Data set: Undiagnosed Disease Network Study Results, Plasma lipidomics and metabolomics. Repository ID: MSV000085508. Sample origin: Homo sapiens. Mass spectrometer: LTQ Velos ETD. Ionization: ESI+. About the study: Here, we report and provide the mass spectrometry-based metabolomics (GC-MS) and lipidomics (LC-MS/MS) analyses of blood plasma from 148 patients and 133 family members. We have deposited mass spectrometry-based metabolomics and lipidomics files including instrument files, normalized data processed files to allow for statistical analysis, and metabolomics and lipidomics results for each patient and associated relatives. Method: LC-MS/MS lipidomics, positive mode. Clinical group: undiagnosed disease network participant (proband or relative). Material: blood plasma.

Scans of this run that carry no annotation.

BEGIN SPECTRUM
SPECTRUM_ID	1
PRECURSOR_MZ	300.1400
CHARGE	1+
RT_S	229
160.131,"6"
173.944,"4"
185.055,"5"
188.150,"7"
199.201,"15"
229.049,"6"
241.202,"12"
258.120,"11"
264.175,"4"
268.003,"14"
281.284,"7"
282.252,"14"
283.127,"100"
END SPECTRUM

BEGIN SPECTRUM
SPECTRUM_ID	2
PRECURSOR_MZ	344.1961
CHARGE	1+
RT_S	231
104.992,"50"
111.859,"26"
128.953,"100"
146.999,"27"
204.939,"38"
233.140,"36"
237.258,"29"
240.961,"30"
262.898,"59"
262.981,"50"
266.170,"28"
284.191,"50"
285.207,"91"
293.874,"34"
297.122,"77"
311.348,"25"
313.154,"45"
END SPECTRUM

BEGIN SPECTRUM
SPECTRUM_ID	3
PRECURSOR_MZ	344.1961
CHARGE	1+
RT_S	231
77.052,"5"
85.108,"20"
85.988,"9"
98.049,"8"
123.083,"5"
157.912,"5"
182.829,"9"
222.106,"6"
233.188,"9"
254.119,"19"
263.018,"14"
283.170,"8"
284.301,"6"
285.143,"100"
286.193,"34"
297.116,"7"
312.172,"39"
316.258,"7"
326.116,"15"
327.259,"72"
335.276,"11"
344.192,"12"
END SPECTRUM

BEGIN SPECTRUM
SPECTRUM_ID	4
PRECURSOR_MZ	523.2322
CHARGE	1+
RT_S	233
92.956,"26"
96.099,"27"
101.118,"35"
128.953,"34"
137.024,"26"
142.951,"30"
168.138,"75"
191.233,"29"
260.843,"28"
282.102,"34"
303.891,"27"
307.899,"35"
330.265,"29"
387.186,"35"
425.299,"33"
433.154,"61"
438.266,"46"
465.182,"100"
472.071,"25"
473.581,"29"
504.507,"75"
516.303,"32"
END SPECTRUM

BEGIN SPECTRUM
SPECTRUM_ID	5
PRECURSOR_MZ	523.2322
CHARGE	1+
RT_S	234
168.175,"6"
265.170,"6"
438.115,"12"
463.107,"8"
465.085,"100"
479.551,"5"
504.449,"20"
505.254,"12"
506.316,"6"
END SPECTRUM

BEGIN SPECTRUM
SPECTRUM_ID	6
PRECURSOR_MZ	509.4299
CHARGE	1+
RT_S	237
154.041,"32"
356.222,"100"
478.306,"30"
491.225,"6"
END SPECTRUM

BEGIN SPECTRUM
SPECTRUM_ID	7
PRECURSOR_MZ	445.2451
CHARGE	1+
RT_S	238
101.106,"4"
217.034,"6"
237.211,"5"
245.235,"6"
271.214,"7"
313.285,"5"
315.323,"6"
331.287,"15"
333.244,"7"
362.881,"8"
385.309,"13"
387.033,"11"
388.034,"5"
391.314,"7"
399.426,"17"
409.342,"36"
417.449,"5"
426.479,"18"
427.401,"100"
428.226,"7"
429.118,"24"
436.906,"5"
END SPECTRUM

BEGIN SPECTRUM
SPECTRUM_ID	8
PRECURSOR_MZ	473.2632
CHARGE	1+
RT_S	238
114.101,"6"
119.085,"14"
119.936,"6"
121.936,"7"
164.931,"6"
199.021,"29"
218.237,"6"
341.669,"7"
357.145,"12"
364.975,"6"
383.823,"7"
404.168,"6"
409.174,"100"
417.092,"7"
455.353,"17"
457.941,"9"
465.092,"6"
END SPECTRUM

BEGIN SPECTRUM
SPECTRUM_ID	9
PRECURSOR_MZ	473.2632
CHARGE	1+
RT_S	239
199.154,"10"
235.087,"6"
271.173,"8"
304.805,"8"
331.234,"7"
339.296,"6"
357.294,"7"
365.280,"15"
375.296,"10"
377.394,"12"
389.157,"7"
391.094,"13"
401.288,"7"
409.133,"27"
413.055,"21"
414.438,"7"
415.197,"26"
417.114,"8"
429.295,"8"
437.291,"87"
455.280,"100"
473.262,"63"
END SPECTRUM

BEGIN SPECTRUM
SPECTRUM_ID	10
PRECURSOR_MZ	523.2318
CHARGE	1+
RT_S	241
355.193,"4"
465.058,"100"
504.527,"13"
505.310,"16"
END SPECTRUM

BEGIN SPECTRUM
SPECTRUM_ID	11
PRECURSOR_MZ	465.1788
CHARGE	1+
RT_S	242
331.044,"5"
387.081,"64"
409.027,"40"
433.050,"100"
END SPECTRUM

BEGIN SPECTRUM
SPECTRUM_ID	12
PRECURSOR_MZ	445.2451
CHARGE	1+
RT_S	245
171.072,"13"
268.908,"9"
283.350,"7"
287.328,"7"
314.101,"14"
331.365,"8"
333.075,"10"
343.294,"35"
357.337,"8"
363.295,"36"
371.231,"10"
385.264,"15"
387.361,"16"
388.090,"19"
391.170,"20"
399.349,"7"
403.344,"7"
409.222,"40"
418.286,"9"
426.339,"13"
427.305,"98"
429.053,"100"
END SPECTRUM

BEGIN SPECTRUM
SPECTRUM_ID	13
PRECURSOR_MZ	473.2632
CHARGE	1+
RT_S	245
97.014,"17"
112.849,"20"
132.155,"19"
202.199,"20"
313.185,"23"
345.129,"17"
349.076,"21"
357.149,"25"
391.369,"18"
409.174,"100"
409.686,"19"
418.410,"21"
END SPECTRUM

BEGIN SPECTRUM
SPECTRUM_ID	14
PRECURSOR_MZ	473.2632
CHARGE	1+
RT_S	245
225.189,"6"
313.311,"8"
331.411,"12"
357.206,"24"
359.282,"15"
373.138,"12"
395.417,"10"
409.156,"26"
410.294,"13"
411.444,"11"
413.085,"19"
414.182,"10"
415.046,"17"
416.134,"10"
417.148,"10"
419.318,"16"
437.347,"100"
438.393,"6"
441.230,"10"
454.052,"39"
455.303,"84"
456.059,"11"
END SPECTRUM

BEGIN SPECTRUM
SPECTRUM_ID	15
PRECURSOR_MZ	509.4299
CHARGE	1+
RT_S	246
154.038,"30"
356.148,"100"
478.293,"30"
END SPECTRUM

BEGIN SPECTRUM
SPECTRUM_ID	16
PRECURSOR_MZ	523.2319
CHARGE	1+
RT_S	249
168.198,"4"
463.094,"6"
465.070,"100"
487.210,"6"
504.509,"12"
END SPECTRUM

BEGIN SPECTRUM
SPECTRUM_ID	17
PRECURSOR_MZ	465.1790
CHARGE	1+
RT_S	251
331.074,"5"
387.121,"68"
409.058,"40"
433.075,"100"
END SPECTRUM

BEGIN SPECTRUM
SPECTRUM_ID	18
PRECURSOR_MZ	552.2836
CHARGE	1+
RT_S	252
105.015,"4"
136.898,"5"
163.111,"5"
186.027,"5"
232.959,"4"
233.022,"5"
245.206,"4"
331.129,"50"
361.265,"4"
369.177,"5"
377.089,"21"
381.444,"4"
387.192,"65"
409.116,"23"
433.154,"100"
465.180,"64"
END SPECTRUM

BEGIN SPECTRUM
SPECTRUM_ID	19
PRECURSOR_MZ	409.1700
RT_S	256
117.010,"1"
175.015,"1"
313.120,"3"
321.028,"1"
331.130,"23"
377.091,"21"
391.107,"1"
409.175,"100"
END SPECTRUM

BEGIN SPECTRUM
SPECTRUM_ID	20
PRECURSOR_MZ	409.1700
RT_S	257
331.128,"64"
377.066,"100"
END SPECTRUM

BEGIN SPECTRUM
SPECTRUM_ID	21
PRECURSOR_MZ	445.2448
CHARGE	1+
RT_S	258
190.994,"8"
197.082,"18"
202.089,"10"
245.170,"5"
291.274,"9"
296.746,"6"
304.327,"8"
319.316,"5"
335.170,"6"
359.432,"18"
376.929,"5"
385.468,"33"
387.287,"33"
395.262,"11"
399.264,"19"
401.255,"7"
409.412,"59"
417.353,"10"
426.232,"6"
427.406,"100"
428.355,"14"
429.188,"49"
END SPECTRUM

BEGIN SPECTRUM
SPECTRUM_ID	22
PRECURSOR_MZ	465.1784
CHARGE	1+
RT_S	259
331.071,"5"
387.133,"65"
409.050,"40"
433.092,"100"
END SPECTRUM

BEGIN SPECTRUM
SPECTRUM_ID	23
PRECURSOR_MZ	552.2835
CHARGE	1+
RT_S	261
225.276,"5"
331.131,"40"
369.182,"9"
377.090,"11"
387.193,"72"
409.116,"23"
409.175,"4"
411.283,"4"
433.153,"100"
460.668,"5"
465.179,"76"
510.767,"4"
533.766,"5"
END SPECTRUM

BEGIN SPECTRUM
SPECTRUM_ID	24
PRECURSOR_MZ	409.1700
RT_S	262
331.160,"69"
377.086,"100"
END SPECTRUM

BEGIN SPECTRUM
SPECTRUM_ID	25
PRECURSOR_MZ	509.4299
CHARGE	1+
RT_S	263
154.071,"31"
356.234,"100"
465.172,"6"
478.404,"26"
491.375,"5"
END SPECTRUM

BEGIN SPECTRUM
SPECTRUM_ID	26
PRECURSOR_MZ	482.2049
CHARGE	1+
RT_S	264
131.016,"12"
140.143,"100"
161.860,"13"
174.209,"12"
224.902,"14"
331.112,"22"
339.252,"28"
342.261,"18"
346.813,"10"
346.838,"10"
354.835,"12"
363.149,"11"
367.667,"13"
453.089,"16"
455.795,"12"
462.434,"13"
END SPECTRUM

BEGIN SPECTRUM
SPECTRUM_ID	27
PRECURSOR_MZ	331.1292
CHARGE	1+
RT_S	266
83.003,"13"
101.006,"5"
174.975,"78"
180.999,"6"
227.016,"7"
231.066,"39"
275.056,"100"
END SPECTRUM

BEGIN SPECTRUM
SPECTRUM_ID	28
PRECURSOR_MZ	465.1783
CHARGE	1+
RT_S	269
387.112,"68"
409.047,"22"
433.062,"100"
END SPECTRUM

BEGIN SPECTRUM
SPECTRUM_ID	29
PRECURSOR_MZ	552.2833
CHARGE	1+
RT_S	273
409.289,"21"
465.226,"100"
492.273,"8"
533.552,"7"
534.434,"7"
END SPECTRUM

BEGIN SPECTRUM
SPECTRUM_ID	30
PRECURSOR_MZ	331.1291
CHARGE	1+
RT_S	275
83.063,"13"
101.054,"6"
174.965,"82"
181.007,"7"
227.029,"10"
231.034,"40"
275.058,"100"
END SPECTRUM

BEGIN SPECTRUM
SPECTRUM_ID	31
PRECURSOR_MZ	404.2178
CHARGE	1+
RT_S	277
136.932,"11"
177.178,"21"
224.132,"15"
254.301,"16"
264.213,"20"
272.224,"15"
276.189,"19"
276.953,"30"
289.295,"15"
291.282,"22"
303.136,"12"
305.285,"19"
315.180,"20"
322.021,"15"
347.235,"12"
348.152,"37"
349.056,"14"
359.394,"28"
368.329,"14"
376.434,"12"
386.337,"100"
387.282,"74"
END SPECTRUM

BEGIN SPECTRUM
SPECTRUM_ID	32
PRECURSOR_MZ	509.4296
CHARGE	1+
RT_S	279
154.083,"34"
356.253,"100"
453.163,"15"
478.360,"34"
491.381,"8"
END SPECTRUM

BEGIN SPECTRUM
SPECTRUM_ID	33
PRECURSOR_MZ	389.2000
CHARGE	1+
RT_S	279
175.015,"6"
177.020,"5"
277.072,"6"
332.133,"29"
333.135,"100"
389.199,"13"
END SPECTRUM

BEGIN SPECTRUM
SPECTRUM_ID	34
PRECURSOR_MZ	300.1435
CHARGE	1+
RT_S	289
101.003,"7"
126.108,"23"
147.128,"8"
166.047,"12"
188.084,"9"
190.160,"12"
209.925,"8"
213.869,"11"
237.299,"10"
241.139,"22"
241.955,"6"
255.199,"6"
257.325,"12"
264.268,"29"
268.190,"26"
282.198,"100"
283.226,"61"
END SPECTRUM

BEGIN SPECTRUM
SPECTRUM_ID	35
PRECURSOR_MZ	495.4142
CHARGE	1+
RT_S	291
123.057,"7"
140.067,"85"
154.151,"27"
337.356,"4"
342.218,"82"
356.193,"100"
357.239,"13"
369.256,"5"
402.472,"4"
433.936,"5"
435.207,"17"
436.180,"5"
438.995,"53"
439.894,"14"
452.141,"5"
457.168,"4"
459.199,"8"
464.352,"34"
465.346,"5"
477.149,"39"
478.265,"6"
END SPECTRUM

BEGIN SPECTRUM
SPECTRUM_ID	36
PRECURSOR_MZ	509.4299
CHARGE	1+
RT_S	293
154.099,"32"
356.256,"100"
453.186,"11"
478.379,"27"
491.296,"6"
END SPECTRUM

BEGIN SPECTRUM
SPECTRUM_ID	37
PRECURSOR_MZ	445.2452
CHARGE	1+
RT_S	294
239.153,"6"
259.256,"5"
293.212,"5"
305.248,"5"
327.181,"4"
329.258,"4"
333.093,"9"
341.204,"6"
355.127,"8"
361.136,"6"
362.971,"6"
384.965,"15"
386.111,"7"
387.113,"11"
389.391,"8"
391.305,"11"
399.281,"9"
401.095,"34"
409.340,"16"
427.335,"100"
428.384,"6"
429.012,"22"
END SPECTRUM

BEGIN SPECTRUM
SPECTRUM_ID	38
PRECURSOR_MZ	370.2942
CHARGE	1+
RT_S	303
84.996,"23"
95.097,"7"
98.116,"8"
123.070,"58"
154.178,"17"
191.107,"13"
199.079,"18"
209.244,"23"
217.159,"7"
227.230,"5"
255.123,"6"
311.294,"100"
END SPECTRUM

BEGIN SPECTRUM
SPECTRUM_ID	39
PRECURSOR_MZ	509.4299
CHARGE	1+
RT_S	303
154.074,"29"
356.295,"100"
453.182,"6"
478.379,"30"
491.374,"7"
END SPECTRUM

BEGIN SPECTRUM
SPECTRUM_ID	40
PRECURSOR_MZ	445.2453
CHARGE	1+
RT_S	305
141.178,"7"
147.094,"7"
204.980,"6"
221.160,"7"
315.104,"11"
319.216,"7"
332.310,"6"
333.121,"20"
362.912,"16"
385.114,"29"
387.072,"27"
389.096,"8"
395.715,"7"
399.290,"12"
401.256,"18"
409.262,"39"
413.312,"10"
418.193,"6"
418.930,"9"
427.248,"100"
428.119,"6"
429.045,"59"
END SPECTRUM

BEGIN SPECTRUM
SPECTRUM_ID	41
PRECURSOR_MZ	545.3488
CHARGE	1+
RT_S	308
423.400,"5"
485.080,"7"
486.956,"11"
509.354,"100"
513.262,"7"
527.159,"16"
528.189,"4"
END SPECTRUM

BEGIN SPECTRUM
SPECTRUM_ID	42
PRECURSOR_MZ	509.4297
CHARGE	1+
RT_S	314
154.054,"33"
356.177,"100"
453.119,"6"
478.305,"27"
491.333,"6"
END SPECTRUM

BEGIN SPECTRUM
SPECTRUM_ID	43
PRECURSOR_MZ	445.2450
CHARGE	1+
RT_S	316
209.218,"11"
280.945,"7"
303.193,"12"
333.145,"42"
341.035,"8"
357.269,"6"
363.065,"11"
369.256,"6"
375.257,"8"
385.194,"25"
385.971,"8"
387.142,"24"
398.348,"11"
399.356,"29"
407.129,"15"
409.318,"27"
413.409,"11"
416.476,"11"
417.354,"9"
427.328,"100"
428.431,"40"
429.088,"23"
END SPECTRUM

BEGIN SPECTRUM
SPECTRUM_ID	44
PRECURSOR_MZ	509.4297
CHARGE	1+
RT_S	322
154.052,"22"
356.190,"100"
453.238,"13"
478.323,"30"
491.291,"4"
END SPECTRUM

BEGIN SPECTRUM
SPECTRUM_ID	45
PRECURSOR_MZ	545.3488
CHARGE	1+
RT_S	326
392.774,"4"
459.185,"6"
460.220,"6"
485.141,"12"
509.388,"100"
527.276,"23"
END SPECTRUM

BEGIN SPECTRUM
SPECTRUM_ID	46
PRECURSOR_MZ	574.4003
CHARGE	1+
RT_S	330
133.086,"58"
133.999,"20"
231.174,"24"
239.813,"19"
275.199,"45"
281.939,"19"
371.163,"22"
375.173,"100"
403.291,"18"
410.857,"17"
431.234,"99"
470.148,"20"
514.873,"16"
530.462,"17"
539.071,"18"
550.697,"18"
555.421,"18"
END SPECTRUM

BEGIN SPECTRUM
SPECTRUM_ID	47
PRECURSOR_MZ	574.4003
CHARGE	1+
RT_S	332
365.159,"6"
381.335,"14"
416.329,"6"
431.289,"15"
458.960,"9"
471.215,"8"
487.308,"65"
488.473,"7"
489.156,"10"
493.196,"16"
512.405,"6"
514.263,"27"
515.144,"27"
516.476,"18"
517.372,"11"
530.007,"6"
542.397,"17"
546.423,"5"
550.502,"8"
555.566,"15"
556.499,"56"
557.411,"100"
END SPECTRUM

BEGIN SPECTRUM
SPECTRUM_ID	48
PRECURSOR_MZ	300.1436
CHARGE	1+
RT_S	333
80.943,"5"
128.992,"9"
138.084,"15"
140.163,"8"
146.965,"7"
159.851,"12"
188.005,"36"
199.129,"54"
200.057,"8"
210.007,"27"
214.143,"14"
218.238,"8"
225.988,"23"
235.094,"17"
242.234,"42"
256.886,"12"
258.252,"16"
282.254,"100"
283.194,"67"
286.089,"8"
294.259,"6"
END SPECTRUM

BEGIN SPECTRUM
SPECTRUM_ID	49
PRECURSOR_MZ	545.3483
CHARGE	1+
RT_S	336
326.236,"5"
372.743,"5"
383.431,"5"
399.822,"5"
401.313,"4"
415.441,"5"
428.922,"4"
433.170,"14"
485.102,"13"
487.083,"6"
509.351,"100"
515.151,"5"
518.767,"5"
526.478,"8"
527.513,"11"
528.282,"9"
END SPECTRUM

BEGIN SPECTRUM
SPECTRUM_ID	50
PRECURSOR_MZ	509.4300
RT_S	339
123.061,"4"
154.059,"31"
356.265,"100"
453.220,"29"
454.183,"7"
478.391,"28"
491.424,"7"
END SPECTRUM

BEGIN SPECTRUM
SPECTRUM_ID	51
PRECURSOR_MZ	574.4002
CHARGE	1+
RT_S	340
115.955,"9"
133.085,"17"
150.937,"10"
183.180,"10"
231.173,"16"
362.961,"9"
371.158,"17"
375.172,"100"
431.235,"77"
487.292,"25"
556.551,"14"
END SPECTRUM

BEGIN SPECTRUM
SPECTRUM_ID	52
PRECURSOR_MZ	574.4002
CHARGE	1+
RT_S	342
417.327,"5"
431.260,"25"
451.299,"5"
452.368,"17"
455.226,"10"
476.051,"5"
487.338,"100"
488.972,"13"
514.291,"17"
516.483,"17"
517.338,"8"
519.430,"5"
528.322,"5"
530.306,"7"
531.286,"5"
537.753,"10"
538.392,"5"
541.774,"6"
542.611,"13"
555.245,"10"
556.471,"50"
557.320,"85"
END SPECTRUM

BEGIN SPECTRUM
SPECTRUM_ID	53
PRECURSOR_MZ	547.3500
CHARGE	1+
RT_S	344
121.064,"27"
133.086,"100"
165.090,"33"
177.113,"21"
247.211,"18"
262.255,"28"
291.233,"26"
308.295,"16"
323.152,"40"
371.162,"70"
389.221,"14"
392.732,"17"
417.110,"15"
455.180,"31"
474.883,"15"
528.521,"32"
537.965,"14"
END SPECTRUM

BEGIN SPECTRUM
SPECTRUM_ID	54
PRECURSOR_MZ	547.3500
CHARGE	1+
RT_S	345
323.184,"5"
371.144,"6"
403.307,"4"
417.275,"4"
465.276,"6"
474.750,"6"
475.540,"12"
486.718,"5"
487.331,"11"
488.313,"9"
489.371,"9"
509.458,"17"
511.424,"12"
512.244,"9"
528.701,"13"
529.478,"41"
530.302,"46"
538.453,"100"
END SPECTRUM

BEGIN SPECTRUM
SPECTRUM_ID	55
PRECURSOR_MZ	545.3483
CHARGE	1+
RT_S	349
184.187,"9"
186.113,"15"
277.886,"11"
321.253,"4"
371.089,"8"
377.328,"11"
391.368,"9"
410.346,"5"
423.317,"6"
450.324,"7"
477.290,"5"
485.168,"11"
488.374,"18"
509.439,"100"
526.336,"14"
527.378,"19"
528.214,"6"
END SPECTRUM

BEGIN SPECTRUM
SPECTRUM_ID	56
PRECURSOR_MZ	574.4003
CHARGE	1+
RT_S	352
371.336,"5"
419.406,"13"
420.396,"9"
431.101,"21"
451.358,"17"
452.359,"18"
487.243,"100"
492.932,"5"
514.221,"6"
515.505,"6"
538.770,"5"
541.643,"8"
555.461,"23"
556.520,"28"
557.426,"8"
END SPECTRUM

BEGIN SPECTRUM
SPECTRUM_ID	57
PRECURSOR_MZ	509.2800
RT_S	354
154.075,"9"
356.249,"28"
453.164,"15"
454.341,"1"
478.366,"7"
491.152,"2"
509.284,"100"
END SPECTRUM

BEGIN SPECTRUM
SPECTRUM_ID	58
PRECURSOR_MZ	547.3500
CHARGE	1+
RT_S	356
175.081,"9"
219.049,"8"
272.213,"8"
319.385,"12"
320.282,"13"
363.285,"10"
364.323,"20"
383.255,"15"
384.250,"22"
407.337,"11"
408.207,"23"
428.340,"9"
449.379,"6"
452.425,"7"
468.343,"11"
487.164,"47"
488.261,"25"
515.253,"13"
528.620,"32"
529.394,"100"
530.313,"62"
538.258,"40"
END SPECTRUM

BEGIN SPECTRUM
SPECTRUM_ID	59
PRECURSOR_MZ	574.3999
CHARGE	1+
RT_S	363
100.045,"14"
118.046,"16"
126.070,"13"
129.870,"13"
133.086,"30"
157.130,"14"
158.880,"15"
262.242,"16"
274.026,"13"
279.148,"15"
319.087,"17"
361.742,"14"
375.170,"100"
431.230,"66"
445.859,"14"
457.233,"35"
487.297,"26"
516.304,"29"
END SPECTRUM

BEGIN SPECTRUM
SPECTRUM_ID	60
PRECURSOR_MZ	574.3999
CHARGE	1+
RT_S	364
185.150,"9"
317.282,"8"
375.230,"11"
377.134,"10"
431.223,"12"
452.282,"6"
455.160,"7"
458.482,"7"
459.221,"6"
481.315,"88"
486.558,"17"
487.276,"100"
493.267,"9"
511.439,"10"
514.413,"12"
516.261,"84"
517.180,"13"
537.474,"6"
542.395,"10"
555.287,"33"
556.379,"45"
557.328,"53"
END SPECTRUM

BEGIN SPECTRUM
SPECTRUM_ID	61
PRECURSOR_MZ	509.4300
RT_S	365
154.045,"23"
356.203,"100"
357.209,"6"
453.167,"13"
478.261,"22"
END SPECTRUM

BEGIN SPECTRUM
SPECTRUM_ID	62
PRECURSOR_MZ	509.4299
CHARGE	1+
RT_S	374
154.086,"29"
356.287,"100"
478.343,"31"
END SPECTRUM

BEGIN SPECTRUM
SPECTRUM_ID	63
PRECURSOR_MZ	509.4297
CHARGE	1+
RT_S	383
154.047,"27"
356.202,"100"
478.310,"28"
491.298,"5"
END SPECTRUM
